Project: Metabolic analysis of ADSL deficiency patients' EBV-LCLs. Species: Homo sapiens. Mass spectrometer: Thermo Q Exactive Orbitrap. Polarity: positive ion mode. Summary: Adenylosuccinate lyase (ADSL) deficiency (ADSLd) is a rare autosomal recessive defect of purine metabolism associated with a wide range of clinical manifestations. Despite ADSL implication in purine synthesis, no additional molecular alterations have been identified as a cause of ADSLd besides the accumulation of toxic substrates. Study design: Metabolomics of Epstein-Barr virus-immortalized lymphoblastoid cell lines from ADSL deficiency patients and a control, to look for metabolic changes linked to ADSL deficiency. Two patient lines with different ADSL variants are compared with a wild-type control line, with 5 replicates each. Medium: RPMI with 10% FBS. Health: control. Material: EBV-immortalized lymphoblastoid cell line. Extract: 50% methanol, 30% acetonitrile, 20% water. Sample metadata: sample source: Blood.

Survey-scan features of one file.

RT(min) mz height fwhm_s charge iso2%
15.65 200.128 1.3e5 342 - -
15.65 211.108 8.0e4 82 - -
15.65 168.102 8.0e4 157 - -
15.67 252.163 1.6e5 9 - -
15.67 115.087 8.8e4 9 - -
15.69 98.984 4.2e5 5 - -
15.69 178.107 8.8e4 179 - -
15.69 175.055 8.3e4 9 - -
15.69 350.326 8.2e4 22 - -
15.71 175.110 5.5e5 15 - -
15.73 175.125 5.2e5 14 - -
15.73 175.182 1.7e5 8 - -
15.73 175.146 1.6e5 9 - -
15.73 175.135 1.4e5 13 - -
15.73 70.064 1.2e5 17 - -
15.73 237.196 7.9e4 68 - -
15.75 175.096 4.1e5 11 - -
15.75 175.107 2.4e5 19 - -
15.75 110.071 1.1e5 126 - -
15.77 197.101 3.7e5 15 - -
15.77 368.196 2.4e5 14 - -
15.77 315.158 1.2e5 31 - -
15.77 223.097 1.0e5 259 - -
15.77 256.154 8.6e4 11 - -
15.77 235.154 8.3e4 260 - -
15.77 282.170 8.1e4 25 - -
15.79 127.098 4.5e5 15 - -
15.79 158.092 4.4e5 19 - -
15.79 349.230 1.6e5 11 - -
15.79 203.103 1.4e5 181 - -
15.79 70.065 8.5e4 13 - -
15.79 174.088 8.1e4 10 - -
15.81 391.284 1.8e5 419 - -
15.81 219.083 1.3e5 14 - -
15.84 212.106 2.2e5 120 - -
15.84 197.117 1.6e5 286 - -
15.84 130.967 1.0e5 28 - -
15.84 280.164 9.4e4 176 - -
15.84 89.060 9.1e4 40 - -
15.84 150.128 8.6e4 22 - -
15.86 175.111 7.0e5 18 - -
15.86 98.984 4.4e5 13 - -
15.86 173.092 2.3e5 293 - -
15.86 432.280 2.1e5 396 - -
15.86 160.181 2.1e5 217 - -
15.86 145.108 1.7e5 19 - -
15.86 190.050 1.2e5 317 - -
15.86 372.186 9.4e4 148 - -
15.86 109.076 8.6e4 127 - -
15.88 164.067 7.3e5 260 - -
15.88 112.087 2.5e5 265 - -
15.88 162.984 1.3e5 238 - -
15.88 181.122 9.8e4 279 - -
15.88 257.933 9.2e4 8 - -
15.88 212.109 8.3e4 152 - -
15.90 175.143 1.6e5 8 - -
15.90 149.100 1.2e5 324 - -
15.92 175.097 1.6e5 8 - -
15.94 158.096 1.1e5 229 - -
15.94 182.081 8.1e4 27 - -
15.94 350.326 8.0e4 5 - -
15.98 712.363 1.4e5 8 - -
15.98 520.332 9.1e4 233 - -
15.98 712.075 8.7e4 10 - -
16.01 88.112 2.4e5 236 - -
16.01 154.044 8.7e4 120 - -
16.03 157.029 1.9e5 252 - -
16.05 146.165 8.7e5 227 - -
16.05 189.135 5.1e5 14 1 -
16.05 143.011 8.6e4 43 - -
16.07 98.984 3.8e5 10 - -
16.07 128.071 3.3e5 323 - -
16.07 127.050 2.1e5 310 - -
16.07 139.050 1.2e5 10 - -
16.07 125.038 1.1e5 191 - -
16.11 286.201 8.2e4 180 - -
16.13 140.071 1.1e5 26 - -
16.15 216.123 1.1e5 319 - -
16.15 112.076 8.4e4 278 - -
16.17 123.040 6.7e5 250 - -
16.17 139.050 1.4e5 19 - -
16.17 169.097 1.2e5 155 - -
16.17 131.082 9.3e4 118 - -
16.17 206.140 8.1e4 18 - -
16.20 156.102 1.5e5 180 - -
16.20 210.170 1.1e5 109 - -
16.20 155.082 1.0e5 323 - -
16.22 252.997 3.6e5 352 - -
16.22 179.107 1.0e5 132 - -
16.22 267.159 8.2e4 233 - -
16.24 98.984 4.0e5 9 - -
16.24 223.133 8.3e4 135 - -
16.28 337.899 1.3e5 17 - -
16.37 129.139 1.1e5 79 - -
16.41 168.123 1.3e5 261 - -
16.41 828.756 1.1e5 14 - -
16.41 168.066 9.9e4 69 - -
16.41 172.133 9.7e4 264 - -
16.41 129.127 8.1e4 13 - -
16.43 120.102 2.2e5 177 - -
16.43 202.107 1.9e5 337 - -
16.43 329.013 1.3e5 13 - -
16.43 132.077 1.1e5 38 - -
16.43 165.068 9.9e4 193 - -
16.45 241.155 5.1e5 334 - -
16.47 134.081 1.3e5 295 - -
16.47 318.264 1.1e5 186 - -
16.49 112.120 9.6e4 246 - -
16.52 280.164 8.6e4 42 - -
16.54 98.984 3.8e5 5 - -
16.54 140.071 9.8e4 17 - -
16.56 476.307 1.5e5 328 - -
16.58 827.753 9.9e4 26 - -
16.60 188.128 9.9e4 245 - -
16.60 252.159 8.2e4 113 - -
16.62 212.065 9.4e4 24 - -
16.62 164.136 8.8e4 269 - -
16.64 111.044 1.4e5 332 - -
16.64 241.144 7.9e4 120 - -
16.67 139.050 1.4e5 28 - -
16.67 226.069 1.4e5 115 - -
16.71 193.095 1.4e5 108 - -
16.71 152.071 1.4e5 390 - -
16.75 98.984 4.1e5 23 - -
16.75 279.159 4.0e5 344 - -
16.75 149.023 3.9e5 333 - -
16.75 332.005 2.3e5 266 - -
16.75 332.999 2.3e5 289 - -
16.75 222.170 1.4e5 281 - -
16.75 174.992 1.3e5 257 - -
16.75 275.258 9.2e4 109 - -
16.77 344.035 4.6e5 279 - -
16.77 141.051 1.7e5 201 - -
16.77 228.084 1.3e5 115 - -
16.79 358.050 1.4e5 259 - -
16.81 276.196 2.8e5 394 - -
16.81 828.755 8.3e4 10 - -
16.83 306.254 1.1e5 212 - -
16.83 214.069 7.9e4 25 - -
16.85 115.075 8.9e4 231 - -
16.92 256.166 2.4e5 299 - -
16.92 329.013 1.4e5 9 - -
16.96 709.648 1.3e5 9 - -
16.98 182.118 7.9e4 108 - -
17.03 180.045 7.5e5 289 - -
17.03 251.000 5.5e5 329 - -
17.05 346.032 4.1e5 286 - -
17.05 98.984 4.1e5 14 - -
17.05 143.107 8.6e4 250 - -
17.07 172.097 2.2e5 342 - -
17.11 236.113 1.5e5 266 - -
17.15 124.041 7.9e4 94 - -
17.17 97.991 6.6e5 290 - -
17.17 280.164 8.5e4 64 - -
17.17 712.363 7.9e4 16 - -
17.22 85.051 9.3e4 235 - -
17.22 220.182 8.7e4 125 - -
17.26 98.984 3.8e5 5 - -
17.26 329.012 1.4e5 13 - -
17.28 177.055 1.3e5 112 - -
17.28 128.107 7.9e4 52 - -
17.30 118.089 1.5e5 8 - -
17.30 139.050 1.3e5 47 - -
17.30 828.590 9.1e4 32 - -
17.30 215.164 8.1e4 137 - -
17.32 215.023 1.2e5 204 - -
17.32 196.097 8.4e4 225 - -
17.34 251.164 1.0e5 233 - -
17.51 98.984 3.8e5 10 - -
17.51 237.170 7.9e4 122 - -
17.53 250.051 5.5e5 104 - -
17.53 143.040 2.0e5 123 - -
17.53 153.091 9.8e4 241 - -
17.56 288.225 2.6e5 220 - -
17.56 348.029 1.5e5 233 - -
17.56 218.110 1.4e5 218 - -
17.56 173.081 1.0e5 18 - -
17.56 827.754 9.5e4 10 - -
17.64 89.107 1.7e5 38 - -
17.70 98.984 3.5e5 18 - -
17.79 179.010 8.6e4 18 - -
17.81 137.984 4.1e5 29 - -
17.81 128.948 2.3e5 5 - -
17.81 213.110 1.0e5 34 - -
17.81 122.006 1.0e5 23 - -
17.83 261.131 1.4e5 34 - -
17.83 120.972 1.1e5 18 - -
17.83 72.081 1.1e5 49 - -
17.85 136.950 2.8e5 21 - -
17.85 96.957 1.7e5 16 - -
17.87 239.089 4.3e5 34 1 -
17.87 203.956 3.4e5 18 - -
17.87 257.136 1.2e5 15 - -
17.87 243.120 9.9e4 31 - -
17.87 167.081 9.7e4 42 - -
17.89 202.922 7.6e5 30 - -
17.89 162.929 3.2e5 16 - -
17.89 128.936 3.1e5 6 - -
17.89 186.944 2.3e5 18 - -
17.89 140.972 2.3e5 21 - -
